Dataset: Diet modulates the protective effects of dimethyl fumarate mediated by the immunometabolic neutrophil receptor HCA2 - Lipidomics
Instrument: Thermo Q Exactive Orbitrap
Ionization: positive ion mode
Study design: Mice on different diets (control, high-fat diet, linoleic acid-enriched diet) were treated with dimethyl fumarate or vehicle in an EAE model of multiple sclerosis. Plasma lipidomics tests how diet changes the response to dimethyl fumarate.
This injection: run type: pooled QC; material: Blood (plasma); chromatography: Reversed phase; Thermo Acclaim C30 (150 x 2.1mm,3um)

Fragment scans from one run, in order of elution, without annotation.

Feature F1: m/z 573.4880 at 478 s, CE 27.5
| Ion m/z | relative abundance |
| :-: | :-: |
| 81.070 | 85 |
| 83.086 | 87 |
| 91.954 | 100 |
| 95.086 | 88 |
| 123.118 | 69 |
| 382.932 | 58 |

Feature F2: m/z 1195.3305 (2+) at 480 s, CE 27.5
| Ion m/z | relative abundance |
| :-: | :-: |
| 198.090 | 3 |
| 465.236 | 6 |
| 599.507 | 20 |
| 600.508 | 5 |
| 620.478 | 3 |
| 621.487 | 100 |
| 622.490 | 32 |
| 623.499 | 2 |
| 745.481 | 51 |
| 746.484 | 13 |
| 804.554 | 58 |
| 805.559 | 22 |

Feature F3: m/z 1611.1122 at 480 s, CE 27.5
| Ion m/z | relative abundance |
| :-: | :-: |
| 146.982 | 86 |
| 184.073 | 27 |
| 599.508 | 19 |
| 600.510 | 19 |
| 621.488 | 81 |
| 622.490 | 49 |
| 645.487 | 100 |
| 646.491 | 82 |
| 745.482 | 38 |
| 746.487 | 32 |
| 769.483 | 18 |
| 770.492 | 22 |
| 804.553 | 27 |
| 805.561 | 27 |
| 828.555 | 25 |
| 927.420 | 11 |
| 1255.044 | 11 |
| 1464.249 | 12 |

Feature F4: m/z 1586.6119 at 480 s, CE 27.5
| Ion m/z | relative abundance |
| :-: | :-: |
| 146.982 | 41 |
| 184.074 | 7 |
| 198.090 | 4 |
| 465.241 | 5 |
| 599.505 | 20 |
| 621.488 | 100 |
| 622.491 | 13 |
| 745.481 | 40 |
| 746.484 | 5 |
| 804.555 | 32 |
| 805.555 | 4 |

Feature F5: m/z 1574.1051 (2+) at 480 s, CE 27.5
| Ion m/z | relative abundance |
| :-: | :-: |
| 219.292 | 9 |
| 443.285 | 12 |
| 482.065 | 11 |
| 483.450 | 11 |
| 580.813 | 12 |
| 595.474 | 32 |
| 596.472 | 15 |
| 599.510 | 14 |
| 607.470 | 15 |
| 621.487 | 100 |
| 622.494 | 44 |
| 719.476 | 13 |
| 745.485 | 65 |
| 746.479 | 20 |
| 778.540 | 16 |
| 804.553 | 81 |
| 805.565 | 33 |
| 806.566 | 20 |

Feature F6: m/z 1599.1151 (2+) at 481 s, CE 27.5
| Ion m/z | relative abundance |
| :-: | :-: |
| 309.239 | 12 |
| 600.519 | 14 |
| 621.484 | 100 |
| 622.498 | 46 |
| 645.489 | 37 |
| 646.496 | 30 |
| 674.636 | 15 |
| 745.485 | 71 |
| 746.486 | 25 |
| 769.484 | 21 |
| 804.555 | 88 |
| 805.563 | 29 |
| 828.553 | 22 |
| 1117.491 | 16 |
| 3077.912 | 21 |

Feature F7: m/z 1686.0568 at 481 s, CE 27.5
| Ion m/z | relative abundance |
| :-: | :-: |
| 121.111 | 13 |
| 146.982 | 100 |
| 184.074 | 24 |
| 198.380 | 18 |
| 303.397 | 17 |
| 443.721 | 17 |
| 491.663 | 25 |
| 539.704 | 19 |
| 595.473 | 36 |
| 621.492 | 95 |
| 622.493 | 49 |
| 695.504 | 23 |
| 745.486 | 64 |
| 804.557 | 26 |
| 919.888 | 24 |

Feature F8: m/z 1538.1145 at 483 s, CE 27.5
| Ion m/z | relative abundance |
| :-: | :-: |
| 125.000 | 5 |
| 184.074 | 100 |
| 185.078 | 6 |

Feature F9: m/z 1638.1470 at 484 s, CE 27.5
| Ion m/z | relative abundance |
| :-: | :-: |
| 125.000 | 3 |
| 146.982 | 11 |
| 184.074 | 100 |
| 193.843 | 3 |
| 198.088 | 3 |
| 287.706 | 3 |
| 358.252 | 3 |
| 366.719 | 3 |
| 532.326 | 4 |
| 621.489 | 9 |
| 622.485 | 4 |
| 687.479 | 4 |
| 745.480 | 5 |
| 804.559 | 5 |

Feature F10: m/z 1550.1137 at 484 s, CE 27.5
| Ion m/z | relative abundance |
| :-: | :-: |
| 124.999 | 3 |
| 184.074 | 100 |
| 185.077 | 3 |
| 247.787 | 3 |
| 255.719 | 3 |
| 281.318 | 3 |
| 296.364 | 3 |
| 826.848 | 4 |
| 837.729 | 4 |
| 1034.028 | 4 |

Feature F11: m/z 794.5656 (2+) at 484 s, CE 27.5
| Ion m/z | relative abundance |
| :-: | :-: |
| 125.000 | 2 |
| 162.956 | 2 |
| 184.074 | 100 |

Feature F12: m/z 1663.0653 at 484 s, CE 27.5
| Ion m/z | relative abundance |
| :-: | :-: |
| 131.943 | 8 |
| 139.218 | 8 |
| 146.982 | 64 |
| 184.074 | 93 |
| 198.314 | 10 |
| 225.840 | 11 |
| 290.731 | 12 |
| 357.980 | 12 |
| 568.584 | 15 |
| 595.467 | 17 |
| 621.489 | 100 |
| 622.490 | 50 |
| 645.489 | 20 |
| 745.487 | 24 |
| 746.490 | 26 |
| 804.554 | 44 |
| 805.550 | 18 |

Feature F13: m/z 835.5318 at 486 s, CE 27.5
| Ion m/z | relative abundance |
| :-: | :-: |
| 85.102 | 2 |
| 86.097 | 8 |
| 89.060 | 2 |
| 91.950 | 9 |
| 184.074 | 100 |
| 185.078 | 32 |
| 186.078 | 18 |
| 187.082 | 3 |
| 239.239 | 2 |
| 313.274 | 3 |
| 356.367 | 2 |
| 575.509 | 10 |
| 817.500 | 2 |

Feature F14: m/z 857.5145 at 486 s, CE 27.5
| Ion m/z | relative abundance |
| :-: | :-: |
| 86.097 | 5 |
| 184.074 | 100 |
| 185.077 | 12 |
| 283.020 | 9 |

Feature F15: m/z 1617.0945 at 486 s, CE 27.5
| Ion m/z | relative abundance |
| :-: | :-: |
| 125.000 | 3 |
| 138.361 | 2 |
| 184.074 | 100 |
| 185.077 | 6 |
| 185.221 | 2 |
| 239.884 | 3 |
| 283.752 | 3 |
| 546.670 | 3 |
| 803.384 | 5 |
| 991.778 | 4 |
| 1590.725 | 4 |

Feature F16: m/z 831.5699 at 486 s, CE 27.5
| Ion m/z | relative abundance |
| :-: | :-: |
| 86.097 | 5 |
| 91.953 | 3 |
| 146.982 | 3 |
| 184.074 | 100 |
| 185.077 | 11 |
| 648.500 | 3 |

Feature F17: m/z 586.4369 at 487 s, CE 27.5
| Ion m/z | relative abundance |
| :-: | :-: |
| 91.952 | 11 |
| 362.190 | 4 |
| 418.255 | 19 |
| 474.314 | 100 |
| 474.382 | 5 |
| 530.379 | 30 |
| 586.442 | 6 |

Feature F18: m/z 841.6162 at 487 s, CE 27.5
| Ion m/z | relative abundance |
| :-: | :-: |
| 91.949 | 44 |
| 130.026 | 12 |
| 146.982 | 16 |
| 184.074 | 100 |
| 237.048 | 14 |
| 252.040 | 13 |
| 351.027 | 15 |
| 380.106 | 14 |
| 514.121 | 16 |
| 534.216 | 15 |
| 653.705 | 16 |

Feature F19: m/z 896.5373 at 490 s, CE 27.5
| Ion m/z | relative abundance |
| :-: | :-: |
| 82.090 | 8 |
| 86.097 | 22 |
| 91.949 | 21 |
| 91.955 | 15 |
| 142.155 | 8 |
| 146.982 | 51 |
| 372.269 | 9 |
| 623.500 | 17 |
| 645.489 | 100 |
| 769.474 | 31 |
| 828.553 | 19 |

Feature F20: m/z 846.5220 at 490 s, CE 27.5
| Ion m/z | relative abundance |
| :-: | :-: |
| 60.015 | 7 |
| 86.092 | 7 |
| 86.097 | 35 |
| 91.952 | 31 |
| 95.085 | 8 |
| 146.982 | 100 |
| 177.003 | 9 |
| 184.074 | 34 |
| 197.229 | 7 |
| 222.015 | 38 |
| 309.281 | 7 |
| 573.487 | 17 |
| 595.469 | 91 |
| 629.188 | 8 |
| 719.462 | 29 |
| 778.534 | 27 |

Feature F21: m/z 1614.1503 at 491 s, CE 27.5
| Ion m/z | relative abundance |
| :-: | :-: |
| 119.896 | 6 |
| 127.328 | 7 |
| 142.133 | 7 |
| 146.982 | 11 |
| 160.651 | 7 |
| 163.537 | 8 |
| 168.639 | 7 |
| 184.074 | 100 |
| 209.968 | 9 |
| 265.191 | 9 |
| 265.221 | 10 |
| 278.372 | 11 |
| 426.054 | 12 |
| 741.884 | 14 |
| 763.403 | 12 |

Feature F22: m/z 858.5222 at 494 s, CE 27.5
| Ion m/z | relative abundance |
| :-: | :-: |
| 86.097 | 6 |
| 91.953 | 3 |
| 184.074 | 100 |
| 185.078 | 10 |
| 186.079 | 3 |
| 283.020 | 5 |

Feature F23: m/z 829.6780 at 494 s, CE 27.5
| Ion m/z | relative abundance |
| :-: | :-: |
| 67.054 | 4 |
| 81.071 | 5 |
| 86.097 | 39 |
| 87.100 | 8 |
| 91.949 | 12 |
| 95.086 | 4 |
| 146.982 | 85 |
| 184.074 | 78 |
| 185.078 | 4 |
| 624.509 | 11 |
| 645.484 | 9 |
| 646.491 | 100 |
| 770.481 | 12 |

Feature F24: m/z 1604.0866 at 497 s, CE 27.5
| Ion m/z | relative abundance |
| :-: | :-: |
| 115.648 | 5 |
| 116.740 | 6 |
| 146.982 | 13 |
| 184.074 | 100 |
| 196.568 | 8 |
| 355.215 | 10 |
| 573.637 | 12 |
| 595.468 | 12 |
| 791.592 | 11 |
| 1220.710 | 15 |
| 1286.989 | 14 |

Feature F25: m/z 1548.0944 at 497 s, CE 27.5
| Ion m/z | relative abundance |
| :-: | :-: |
| 146.982 | 96 |
| 184.074 | 80 |
| 196.411 | 26 |
| 198.089 | 26 |
| 205.076 | 23 |
| 265.984 | 26 |
| 303.804 | 30 |
| 336.639 | 28 |
| 360.207 | 29 |
| 450.890 | 32 |
| 457.319 | 34 |
| 583.475 | 76 |
| 595.474 | 37 |
| 621.490 | 100 |
| 706.158 | 36 |
| 745.478 | 46 |
| 770.479 | 38 |
| 804.547 | 46 |

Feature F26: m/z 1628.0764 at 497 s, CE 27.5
| Ion m/z | relative abundance |
| :-: | :-: |
| 114.344 | 21 |
| 120.620 | 20 |
| 137.568 | 17 |
| 139.767 | 19 |
| 144.907 | 21 |
| 146.982 | 70 |
| 184.074 | 93 |
| 385.858 | 31 |
| 473.639 | 32 |
| 595.475 | 83 |
| 621.490 | 100 |
| 682.623 | 41 |
| 924.826 | 36 |

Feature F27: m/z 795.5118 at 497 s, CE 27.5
| Ion m/z | relative abundance |
| :-: | :-: |
| 86.097 | 5 |
| 184.074 | 100 |
| 185.078 | 13 |

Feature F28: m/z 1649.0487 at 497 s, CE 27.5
| Ion m/z | relative abundance |
| :-: | :-: |
| 137.579 | 34 |
| 138.451 | 30 |
| 146.982 | 100 |
| 184.073 | 60 |
| 200.275 | 30 |
| 255.190 | 41 |
| 595.479 | 71 |
| 1622.802 | 72 |

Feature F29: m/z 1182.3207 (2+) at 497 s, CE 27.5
| Ion m/z | relative abundance |
| :-: | :-: |
| 194.311 | 25 |
| 207.385 | 27 |
| 579.451 | 36 |
| 595.472 | 100 |
| 621.491 | 65 |
| 631.559 | 40 |
| 719.466 | 58 |
| 778.536 | 49 |
| 956.588 | 46 |
| 1139.118 | 45 |
| 2042.396 | 51 |

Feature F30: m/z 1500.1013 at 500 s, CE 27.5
| Ion m/z | relative abundance |
| :-: | :-: |
| 109.288 | 3 |
| 113.137 | 4 |
| 146.982 | 5 |
| 184.074 | 100 |
| 184.880 | 3 |
| 218.131 | 4 |
| 300.064 | 4 |
| 357.648 | 4 |
| 436.177 | 4 |
| 509.550 | 4 |
| 586.932 | 4 |
| 757.576 | 5 |
| 1193.755 | 7 |

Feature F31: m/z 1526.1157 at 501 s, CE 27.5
| Ion m/z | relative abundance |
| :-: | :-: |
| 125.000 | 5 |
| 184.074 | 100 |
| 215.743 | 3 |
| 580.468 | 4 |
| 1102.440 | 4 |

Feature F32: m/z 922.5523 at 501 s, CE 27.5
| Ion m/z | relative abundance |
| :-: | :-: |
| 86.097 | 32 |
| 91.950 | 47 |
| 113.056 | 12 |
| 146.983 | 50 |
| 192.903 | 12 |
| 235.983 | 14 |
| 306.157 | 12 |
| 525.437 | 14 |
| 671.502 | 100 |
| 795.495 | 21 |
| 806.178 | 15 |

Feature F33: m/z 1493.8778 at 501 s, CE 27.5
| Ion m/z | relative abundance |
| :-: | :-: |
| 106.123 | 28 |
| 136.974 | 28 |
| 146.983 | 42 |
| 150.041 | 30 |
| 184.074 | 35 |
| 186.076 | 52 |
| 204.088 | 100 |
| 264.268 | 83 |
| 618.675 | 35 |
| 660.741 | 44 |
| 1254.381 | 36 |
| 1325.068 | 41 |

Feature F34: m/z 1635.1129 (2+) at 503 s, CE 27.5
| Ion m/z | relative abundance |
| :-: | :-: |
| 513.238 | 3 |
| 623.505 | 9 |
| 624.510 | 5 |
| 645.488 | 100 |
| 646.491 | 53 |
| 647.497 | 3 |
| 769.480 | 58 |
| 770.483 | 36 |
| 828.554 | 51 |
| 829.557 | 35 |

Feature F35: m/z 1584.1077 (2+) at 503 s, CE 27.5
| Ion m/z | relative abundance |
| :-: | :-: |
| 542.493 | 32 |
| 543.494 | 16 |
| 595.471 | 22 |
| 645.488 | 100 |
| 646.491 | 46 |
| 647.494 | 9 |
| 666.487 | 37 |
| 667.490 | 22 |
| 719.465 | 14 |
| 725.560 | 18 |
| 726.565 | 13 |
| 769.481 | 57 |
| 770.484 | 26 |
| 771.490 | 7 |
| 778.533 | 15 |
| 828.555 | 56 |
| 829.561 | 23 |
| 830.563 | 9 |

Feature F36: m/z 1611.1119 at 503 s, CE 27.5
| Ion m/z | relative abundance |
| :-: | :-: |
| 125.000 | 4 |
| 146.982 | 6 |
| 184.074 | 100 |
| 198.090 | 2 |
| 621.483 | 4 |
| 622.492 | 3 |
| 645.489 | 10 |
| 646.491 | 7 |
| 769.482 | 3 |
| 770.484 | 3 |
| 806.571 | 4 |
| 828.554 | 2 |

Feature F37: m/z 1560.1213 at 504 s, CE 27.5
| Ion m/z | relative abundance |
| :-: | :-: |
| 118.658 | 6 |
| 124.961 | 7 |
| 137.735 | 8 |
| 146.982 | 14 |
| 168.444 | 8 |
| 184.074 | 100 |
| 191.792 | 10 |
| 240.482 | 11 |
| 243.169 | 13 |
| 476.187 | 13 |
| 517.414 | 14 |
| 542.499 | 22 |
| 621.485 | 21 |
| 645.491 | 27 |
| 666.489 | 14 |
| 944.777 | 14 |
| 1101.431 | 16 |
| 1485.909 | 20 |

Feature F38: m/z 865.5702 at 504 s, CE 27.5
| Ion m/z | relative abundance |
| :-: | :-: |
| 61.968 | 22 |
| 91.951 | 100 |
| 151.101 | 27 |
| 184.074 | 54 |
| 247.728 | 28 |
| 315.118 | 27 |
| 494.109 | 28 |
| 718.583 | 31 |

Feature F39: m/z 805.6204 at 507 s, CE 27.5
| Ion m/z | relative abundance |
| :-: | :-: |
| 86.097 | 4 |
| 91.948 | 2 |
| 91.954 | 3 |
| 184.074 | 100 |

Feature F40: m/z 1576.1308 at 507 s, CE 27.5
| Ion m/z | relative abundance |
| :-: | :-: |
| 125.000 | 3 |
| 184.074 | 100 |
| 185.077 | 4 |
| 198.089 | 2 |

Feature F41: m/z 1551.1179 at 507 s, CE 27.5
| Ion m/z | relative abundance |
| :-: | :-: |
| 125.000 | 4 |
| 184.074 | 100 |
| 185.078 | 6 |
| 546.381 | 2 |
| 788.079 | 2 |
| 1514.049 | 2 |

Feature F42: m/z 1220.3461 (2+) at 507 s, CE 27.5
| Ion m/z | relative abundance |
| :-: | :-: |
| 184.074 | 100 |
| 190.488 | 12 |
| 215.212 | 14 |
| 539.423 | 17 |
| 645.391 | 18 |
| 645.486 | 84 |
| 646.501 | 20 |
| 769.480 | 37 |
| 828.562 | 28 |
| 1096.525 | 17 |
| 1192.533 | 19 |

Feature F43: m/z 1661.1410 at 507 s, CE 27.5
| Ion m/z | relative abundance |
| :-: | :-: |
| 124.825 | 8 |
| 146.982 | 44 |
| 168.410 | 10 |
| 231.378 | 11 |
| 286.972 | 13 |
| 333.660 | 12 |
| 645.490 | 100 |
| 646.488 | 62 |
| 671.508 | 77 |
| 672.511 | 45 |
| 769.482 | 24 |
| 770.488 | 27 |
| 795.504 | 33 |
| 796.498 | 21 |
| 828.560 | 15 |
| 829.555 | 16 |
| 854.582 | 17 |
| 1002.105 | 15 |

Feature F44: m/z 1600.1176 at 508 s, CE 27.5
| Ion m/z | relative abundance |
| :-: | :-: |
| 146.983 | 11 |
| 151.830 | 4 |
| 155.690 | 4 |
| 167.057 | 4 |
| 167.079 | 5 |
| 184.074 | 100 |
| 185.077 | 5 |
| 198.088 | 7 |
| 339.613 | 7 |
| 370.449 | 7 |
| 389.264 | 8 |
| 542.492 | 13 |
| 645.495 | 18 |
| 646.498 | 9 |
| 666.480 | 11 |
| 769.481 | 11 |
| 907.987 | 7 |
| 1303.572 | 8 |

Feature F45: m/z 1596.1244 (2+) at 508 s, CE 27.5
| Ion m/z | relative abundance |
| :-: | :-: |
| 222.397 | 14 |
| 229.656 | 12 |
| 542.494 | 59 |
| 547.153 | 19 |
| 645.487 | 100 |
| 646.485 | 32 |
| 666.492 | 58 |
| 671.503 | 31 |
| 725.564 | 30 |
| 769.482 | 58 |
| 828.555 | 58 |
| 854.568 | 23 |
| 2458.102 | 22 |
| 2775.718 | 27 |

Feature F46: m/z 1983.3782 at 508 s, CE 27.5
| Ion m/z | relative abundance |
| :-: | :-: |
| 136.280 | 6 |
| 147.232 | 6 |
| 151.099 | 7 |
| 153.241 | 6 |
| 154.791 | 6 |
| 161.583 | 7 |
| 162.520 | 7 |
| 163.915 | 7 |
| 168.997 | 8 |
| 174.564 | 8 |
| 184.074 | 100 |
| 198.089 | 11 |
| 259.033 | 8 |
| 519.972 | 11 |
| 550.333 | 14 |
| 645.495 | 22 |
| 1491.841 | 13 |

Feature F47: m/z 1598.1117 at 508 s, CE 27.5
| Ion m/z | relative abundance |
| :-: | :-: |
| 114.298 | 6 |
| 124.937 | 6 |
| 146.982 | 24 |
| 168.664 | 9 |
| 184.074 | 100 |
| 526.350 | 12 |
| 560.432 | 12 |
| 645.481 | 49 |
| 646.499 | 14 |
| 769.482 | 19 |
| 770.495 | 13 |

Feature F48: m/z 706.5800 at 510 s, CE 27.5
| Ion m/z | relative abundance |
| :-: | :-: |
| 86.097 | 4 |
| 184.074 | 100 |
| 185.078 | 2 |

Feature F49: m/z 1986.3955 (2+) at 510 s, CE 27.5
| Ion m/z | relative abundance |
| :-: | :-: |
| 513.241 | 3 |
| 542.493 | 26 |
| 543.499 | 5 |
| 623.504 | 8 |
| 645.488 | 100 |
| 646.491 | 26 |
| 647.499 | 3 |
| 666.486 | 43 |
| 667.491 | 10 |
| 725.559 | 29 |
| 726.566 | 9 |
| 769.481 | 64 |
| 770.485 | 19 |
| 820.595 | 4 |
| 828.553 | 79 |
| 829.560 | 22 |
| 830.573 | 3 |
| 1634.122 | 3 |

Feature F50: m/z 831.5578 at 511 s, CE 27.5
| Ion m/z | relative abundance |
| :-: | :-: |
| 86.097 | 11 |
| 91.951 | 3 |
| 146.982 | 15 |
| 148.986 | 2 |
| 184.074 | 100 |
| 646.490 | 2 |
| 647.494 | 3 |
| 648.500 | 13 |

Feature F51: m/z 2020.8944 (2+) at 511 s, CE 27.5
| Ion m/z | relative abundance |
| :-: | :-: |
| 281.197 | 6 |
| 366.731 | 7 |
| 380.521 | 6 |
| 542.493 | 20 |
| 576.292 | 10 |
| 623.499 | 8 |
| 645.488 | 100 |
| 646.493 | 35 |
| 647.499 | 12 |
| 666.487 | 30 |
| 667.488 | 11 |
| 725.563 | 18 |
| 726.560 | 13 |
| 769.480 | 49 |
| 770.488 | 29 |
| 828.553 | 80 |
| 829.561 | 27 |
| 3906.153 | 10 |

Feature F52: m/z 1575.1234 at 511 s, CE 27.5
| Ion m/z | relative abundance |
| :-: | :-: |
| 113.646 | 4 |
| 132.891 | 4 |
| 138.726 | 4 |
| 146.982 | 15 |
| 184.074 | 100 |
| 185.078 | 6 |
| 248.352 | 6 |
| 325.431 | 6 |
| 359.726 | 7 |
| 542.492 | 12 |
| 543.500 | 10 |
| 645.492 | 18 |
| 666.490 | 12 |
| 690.768 | 8 |
| 769.487 | 9 |
| 828.554 | 9 |

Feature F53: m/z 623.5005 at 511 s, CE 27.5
| Ion m/z | relative abundance |
| :-: | :-: |
| 55.920 | 34 |
| 57.070 | 50 |
| 71.086 | 56 |
| 81.070 | 61 |
| 91.054 | 50 |
| 91.949 | 100 |
| 95.086 | 82 |
| 116.096 | 40 |
| 145.101 | 43 |
| 157.102 | 50 |
| 182.805 | 50 |
| 184.072 | 38 |

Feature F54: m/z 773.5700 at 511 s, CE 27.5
| Ion m/z | relative abundance |
| :-: | :-: |
| 91.953 | 11 |
| 184.074 | 100 |
| 185.077 | 52 |
| 186.079 | 29 |
| 338.183 | 6 |
| 413.085 | 6 |
| 442.255 | 6 |
| 731.430 | 6 |

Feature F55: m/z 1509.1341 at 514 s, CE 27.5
| Ion m/z | relative abundance |
| :-: | :-: |
| 125.000 | 3 |
| 184.074 | 100 |

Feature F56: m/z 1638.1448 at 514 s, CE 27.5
| Ion m/z | relative abundance |
| :-: | :-: |
| 125.000 | 3 |
| 184.074 | 100 |
| 185.077 | 5 |

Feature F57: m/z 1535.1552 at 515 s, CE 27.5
| Ion m/z | relative abundance |
| :-: | :-: |
| 125.000 | 4 |
| 146.982 | 3 |
| 184.074 | 100 |
| 185.077 | 7 |
| 198.090 | 2 |

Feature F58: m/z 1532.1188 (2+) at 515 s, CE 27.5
| Ion m/z | relative abundance |
| :-: | :-: |
| 542.493 | 82 |
| 543.496 | 37 |
| 623.508 | 4 |
| 645.487 | 52 |
| 645.588 | 4 |
| 646.490 | 34 |
| 666.486 | 100 |
| 667.490 | 57 |
| 725.560 | 55 |
| 725.680 | 4 |
| 726.564 | 39 |
| 769.479 | 36 |
| 770.483 | 26 |
| 828.554 | 31 |
| 829.557 | 32 |
| 2117.945 | 4 |
| 2142.469 | 4 |
| 2712.181 | 4 |

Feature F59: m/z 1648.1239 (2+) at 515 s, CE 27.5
| Ion m/z | relative abundance |
| :-: | :-: |
| 623.507 | 15 |
| 645.487 | 100 |
| 645.590 | 6 |
| 646.491 | 29 |
| 647.494 | 9 |
| 671.503 | 39 |
| 672.506 | 18 |
| 769.480 | 56 |
| 770.481 | 22 |
| 771.489 | 5 |
| 795.491 | 19 |
| 796.498 | 7 |
| 828.555 | 44 |
| 829.549 | 23 |
| 854.567 | 21 |
| 855.570 | 7 |
| 1731.212 | 7 |
| 2120.373 | 5 |

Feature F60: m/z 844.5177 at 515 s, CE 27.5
| Ion m/z | relative abundance |
| :-: | :-: |
| 86.097 | 78 |
| 91.951 | 51 |
| 97.045 | 12 |
| 109.868 | 13 |
| 120.044 | 13 |
| 144.168 | 15 |
| 162.956 | 100 |
| 184.074 | 59 |
| 196.080 | 14 |
| 243.866 | 16 |
| 623.503 | 15 |
| 785.461 | 20 |

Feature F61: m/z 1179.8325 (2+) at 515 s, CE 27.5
| Ion m/z | relative abundance |
| :-: | :-: |
| 247.929 | 5 |
| 351.584 | 5 |
| 520.234 | 6 |
| 542.493 | 66 |
| 543.500 | 20 |
| 623.508 | 11 |
| 645.488 | 100 |
| 646.497 | 25 |
| 666.485 | 71 |
| 667.497 | 18 |
| 682.944 | 6 |
| 725.558 | 38 |
| 726.564 | 9 |
| 769.477 | 41 |
| 770.489 | 17 |
| 828.552 | 44 |
| 829.566 | 15 |
| 2187.877 | 8 |

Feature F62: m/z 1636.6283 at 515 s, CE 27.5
| Ion m/z | relative abundance |
| :-: | :-: |
| 146.982 | 46 |
| 184.074 | 51 |
| 198.090 | 10 |
| 621.488 | 9 |
| 623.506 | 10 |
| 624.514 | 12 |
| 625.514 | 6 |
| 645.488 | 94 |
| 646.492 | 100 |
| 647.496 | 49 |
| 671.502 | 21 |
| 769.481 | 37 |
| 770.484 | 35 |
| 771.483 | 14 |
| 795.500 | 7 |
| 828.554 | 17 |
| 829.557 | 18 |
| 830.562 | 12 |

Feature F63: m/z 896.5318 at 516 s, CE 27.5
| Ion m/z | relative abundance |
| :-: | :-: |
| 86.097 | 23 |
| 91.947 | 7 |
| 91.953 | 16 |
| 123.929 | 4 |
| 146.982 | 40 |
| 216.124 | 4 |
| 240.761 | 4 |
| 339.113 | 4 |
| 393.836 | 4 |
| 436.375 | 4 |
| 494.786 | 4 |
| 623.500 | 12 |
| 645.487 | 100 |
| 769.481 | 29 |
| 828.548 | 11 |

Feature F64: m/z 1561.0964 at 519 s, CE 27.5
| Ion m/z | relative abundance |
| :-: | :-: |
| 146.982 | 100 |
| 184.074 | 80 |
| 198.089 | 17 |
| 545.456 | 17 |
| 571.472 | 51 |
| 572.479 | 34 |
| 577.566 | 20 |
| 645.488 | 76 |
| 646.489 | 50 |
| 671.504 | 53 |
| 672.507 | 47 |
| 695.466 | 19 |
| 696.471 | 20 |
| 728.525 | 15 |
| 754.539 | 23 |
| 769.484 | 34 |
| 770.483 | 21 |
| 828.565 | 15 |

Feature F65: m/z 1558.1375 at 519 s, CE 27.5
| Ion m/z | relative abundance |
| :-: | :-: |
| 146.982 | 47 |
| 184.074 | 57 |
| 231.248 | 14 |
| 404.099 | 12 |
| 542.491 | 100 |
| 543.497 | 52 |
| 577.566 | 47 |
| 666.487 | 72 |
| 667.498 | 33 |
| 671.496 | 64 |
| 672.508 | 37 |
| 701.561 | 43 |
| 725.569 | 22 |
| 726.569 | 20 |
| 795.486 | 18 |
| 796.493 | 16 |
| 828.569 | 16 |
| 1278.040 | 18 |

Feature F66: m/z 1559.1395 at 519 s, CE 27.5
| Ion m/z | relative abundance |
| :-: | :-: |
| 146.982 | 91 |
| 184.074 | 86 |
| 431.370 | 23 |
| 542.492 | 100 |
| 543.498 | 56 |
| 571.467 | 28 |
| 577.569 | 73 |
| 578.572 | 60 |
| 645.494 | 51 |
| 649.922 | 24 |
| 666.488 | 67 |
| 667.492 | 71 |
| 671.503 | 36 |
| 672.511 | 40 |
| 701.563 | 63 |
| 769.485 | 32 |
| 798.267 | 23 |
| 1136.864 | 30 |

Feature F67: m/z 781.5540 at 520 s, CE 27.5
| Ion m/z | relative abundance |
| :-: | :-: |
| 86.097 | 4 |
| 91.950 | 6 |
| 184.074 | 100 |
| 185.078 | 11 |
| 212.105 | 3 |

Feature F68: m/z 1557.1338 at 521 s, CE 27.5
| Ion m/z | relative abundance |
| :-: | :-: |
| 146.982 | 20 |
| 184.074 | 100 |
| 185.077 | 7 |
| 193.036 | 6 |
| 194.047 | 6 |
| 198.091 | 6 |
| 218.562 | 6 |
| 262.477 | 7 |
| 310.756 | 8 |
| 542.491 | 41 |
| 571.471 | 12 |
| 577.571 | 14 |
| 666.487 | 42 |
| 671.507 | 32 |
| 702.572 | 9 |
| 725.566 | 14 |
| 800.174 | 9 |
| 1187.171 | 10 |

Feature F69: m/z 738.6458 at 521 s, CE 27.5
| Ion m/z | relative abundance |
| :-: | :-: |
| 86.097 | 4 |
| 184.074 | 100 |

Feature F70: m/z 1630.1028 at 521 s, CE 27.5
| Ion m/z | relative abundance |
| :-: | :-: |
| 119.734 | 4 |
| 125.000 | 5 |
| 141.882 | 4 |
| 146.982 | 8 |
| 184.074 | 100 |
| 189.039 | 5 |
| 215.866 | 5 |
| 237.823 | 4 |
| 325.801 | 6 |
| 343.872 | 5 |
| 510.608 | 7 |
| 564.695 | 7 |
| 611.960 | 7 |
| 645.490 | 10 |
| 671.505 | 11 |
| 769.502 | 6 |
| 906.017 | 7 |
| 1052.265 | 9 |

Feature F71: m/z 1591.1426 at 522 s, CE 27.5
| Ion m/z | relative abundance |
| :-: | :-: |
| 112.396 | 3 |
| 136.866 | 3 |
| 146.982 | 12 |
| 166.902 | 4 |
| 183.431 | 4 |
| 184.074 | 100 |
| 185.077 | 6 |
| 266.343 | 5 |
| 353.979 | 5 |
| 489.671 | 5 |
| 525.657 | 6 |
| 549.491 | 7 |
| 567.418 | 6 |
| 577.570 | 7 |
| 645.483 | 6 |
| 646.490 | 9 |
| 671.510 | 10 |
| 701.560 | 7 |

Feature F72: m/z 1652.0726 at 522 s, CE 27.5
| Ion m/z | relative abundance |
| :-: | :-: |
| 134.637 | 24 |
| 146.983 | 64 |
| 148.473 | 27 |
| 184.074 | 74 |
| 226.454 | 31 |
| 277.269 | 35 |
| 310.185 | 35 |
| 533.481 | 42 |
| 544.919 | 51 |
| 595.273 | 46 |
| 610.613 | 48 |
| 629.155 | 40 |
| 645.487 | 91 |
| 671.505 | 100 |
| 888.676 | 50 |
| 1153.025 | 53 |

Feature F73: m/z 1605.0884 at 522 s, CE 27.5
| Ion m/z | relative abundance |
| :-: | :-: |
| 112.206 | 3 |
| 120.661 | 3 |
| 126.275 | 4 |
| 146.982 | 13 |
| 184.074 | 100 |
| 222.907 | 5 |
| 257.419 | 4 |
| 293.426 | 6 |
| 364.789 | 6 |
| 577.569 | 10 |
| 645.488 | 8 |
| 763.580 | 6 |
| 935.468 | 8 |
| 1120.759 | 7 |
| 1186.050 | 9 |

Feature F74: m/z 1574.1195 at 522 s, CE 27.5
| Ion m/z | relative abundance |
| :-: | :-: |
| 146.982 | 50 |
| 184.074 | 100 |
| 549.491 | 18 |
| 571.474 | 51 |
| 577.567 | 19 |
| 645.494 | 20 |
| 646.503 | 17 |
| 671.504 | 29 |
| 672.512 | 16 |
| 695.467 | 15 |
| 748.373 | 14 |
| 754.538 | 25 |
| 769.475 | 14 |
| 774.233 | 12 |
| 859.735 | 13 |
| 894.563 | 13 |
| 1009.948 | 12 |
| 1506.501 | 17 |
